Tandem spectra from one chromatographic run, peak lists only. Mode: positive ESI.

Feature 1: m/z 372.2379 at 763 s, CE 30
{"peaks": [[53.330, 4084], [64.421, 3276], [85.747, 3381], [88.112, 9999], [277.635, 4006], [321.540, 3337], [370.522, 3352]]}

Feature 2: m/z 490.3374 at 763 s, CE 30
{"peaks": [[56.988, 2754], [59.060, 3891], [88.112, 9999], [123.081, 3069], [234.156, 2937], [466.945, 2585]]}

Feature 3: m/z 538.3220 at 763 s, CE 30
{"peaks": [[124.926, 9013], [146.048, 9999], [223.260, 8969], [251.976, 8627], [350.247, 7529], [389.309, 8402]]}

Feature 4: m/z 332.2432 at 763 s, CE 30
{"peaks": [[88.112, 9999], [122.644, 6401], [169.085, 7187], [301.247, 6796]]}

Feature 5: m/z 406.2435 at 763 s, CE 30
{"peaks": [[106.554, 8427], [116.503, 8983], [125.490, 7314], [195.977, 9999], [215.230, 9770], [320.279, 9677]]}

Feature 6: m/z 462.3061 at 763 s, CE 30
{"peaks": [[59.574, 4370], [88.112, 9999], [102.128, 8764], [127.439, 4040], [283.929, 3781], [317.517, 4104]]}

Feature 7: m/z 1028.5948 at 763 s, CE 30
{"peaks": [[119.085, 9999], [133.165, 582], [135.081, 762], [169.804, 656], [405.144, 821], [427.253, 1243], [487.220, 1200], [548.381, 653], [569.331, 831], [571.311, 948]]}

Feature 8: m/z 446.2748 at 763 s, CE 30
{"peaks": [[56.907, 3166], [59.060, 2844], [88.112, 9999], [102.128, 5068], [132.926, 3488], [149.094, 3174]]}

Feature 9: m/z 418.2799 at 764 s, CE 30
{"peaks": [[59.060, 4204], [88.112, 9999], [100.955, 3330], [101.975, 2986], [202.078, 3191], [216.977, 3562], [269.966, 3830], [296.256, 4096], [320.852, 3708]]}

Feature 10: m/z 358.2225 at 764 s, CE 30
{"peaks": [[57.088, 2734], [73.900, 3152], [88.112, 9999], [96.879, 3830]]}

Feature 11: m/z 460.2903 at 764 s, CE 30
{"peaks": [[59.060, 6645], [61.088, 3083], [88.112, 7416], [102.128, 6445], [119.085, 9999], [159.065, 9604]]}

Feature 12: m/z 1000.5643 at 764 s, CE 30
{"peaks": [[119.085, 9999], [456.144, 2312]]}

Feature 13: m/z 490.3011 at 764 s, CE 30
{"peaks": [[87.026, 3342], [88.112, 9999], [168.921, 3139], [176.165, 3083]]}

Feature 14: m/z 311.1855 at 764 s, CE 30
{"peaks": [[53.337, 9999], [67.276, 6181], [96.155, 5927], [209.117, 7709], [213.648, 6987], [261.838, 6928]]}

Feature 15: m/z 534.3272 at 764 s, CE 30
{"peaks": [[71.767, 8232], [88.112, 9999], [105.872, 7724], [107.534, 7031], [246.070, 6786], [359.601, 8153]]}

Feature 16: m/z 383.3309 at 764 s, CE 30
{"peaks": [[52.993, 1999], [81.554, 1792], [85.709, 2002], [102.127, 1991], [140.614, 2038], [383.330, 9999]]}

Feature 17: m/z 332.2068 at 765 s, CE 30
{"peaks": [[88.112, 9999], [131.109, 7026], [146.915, 6581], [171.103, 5810], [213.019, 6811]]}

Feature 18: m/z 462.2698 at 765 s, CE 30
{"peaks": [[59.060, 4731], [88.112, 9999], [102.128, 9027], [129.973, 4472], [207.048, 4179], [396.135, 4299]]}

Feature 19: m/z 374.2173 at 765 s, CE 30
{"peaks": [[69.546, 3686], [74.097, 4160], [88.112, 9999], [258.607, 3928], [276.716, 3940]]}

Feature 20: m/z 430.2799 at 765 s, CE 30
{"peaks": [[88.112, 9999], [147.190, 2646], [291.944, 2219], [384.972, 2147]]}

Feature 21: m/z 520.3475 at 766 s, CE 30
{"peaks": [[59.060, 9999], [97.065, 8778], [107.869, 7392]]}

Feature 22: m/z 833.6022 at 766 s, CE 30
{"peaks": [[102.055, 4389], [184.074, 3293], [192.052, 2119], [369.208, 1771], [525.335, 1717], [535.669, 2160], [589.557, 2693], [617.553, 9999], [650.519, 2254]]}

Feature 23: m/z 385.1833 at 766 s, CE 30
{"peaks": [[59.060, 3715], [88.112, 9999], [97.064, 6884], [102.128, 4113], [109.064, 4399], [313.939, 3991], [353.352, 3750], [383.433, 3664]]}

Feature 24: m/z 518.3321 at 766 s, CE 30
{"peaks": [[59.060, 7470], [88.112, 9999], [97.940, 5234], [153.628, 5112], [171.382, 5087], [275.368, 4458]]}

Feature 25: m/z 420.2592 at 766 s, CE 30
{"peaks": [[59.061, 9999], [97.066, 8847], [139.024, 6669], [184.917, 7587]]}

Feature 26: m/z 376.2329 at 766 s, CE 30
{"peaks": [[59.060, 3747], [62.939, 3715], [88.112, 9999], [99.044, 4663], [215.898, 3342], [250.948, 3332]]}

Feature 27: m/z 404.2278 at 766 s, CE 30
{"peaks": [[88.112, 9999], [101.059, 3166], [229.149, 2903], [264.780, 2605], [380.124, 2751]]}

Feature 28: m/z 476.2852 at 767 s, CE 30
{"peaks": [[59.060, 9999], [69.067, 4250], [88.112, 8241], [97.064, 4270], [104.061, 4084], [245.756, 4375], [256.866, 4148]]}

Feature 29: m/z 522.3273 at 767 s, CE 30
{"peaks": [[88.112, 9999], [154.183, 6069], [224.051, 7353], [508.962, 7260]]}

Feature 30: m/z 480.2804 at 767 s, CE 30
{"peaks": [[59.060, 7558], [88.112, 9999], [292.172, 5009], [385.225, 5283], [390.815, 4982], [392.855, 5673], [471.815, 5307]]}

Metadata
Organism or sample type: Caenorhabditis elegans
Mass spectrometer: Thermo Orbitrap ID-X Tribrid
Genotype: osm-8(dr170) mutant
Time: day 1 adult
Material: whole worms (day 1 adults)
Medium: NGM plates with OP50, 51 mM NaCl
Method: positive mode lipidomics, C18
Sample: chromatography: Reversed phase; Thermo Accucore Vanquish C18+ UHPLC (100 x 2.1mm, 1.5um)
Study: Soma to neuron communication links stress adaptation to stress avoidance behavior
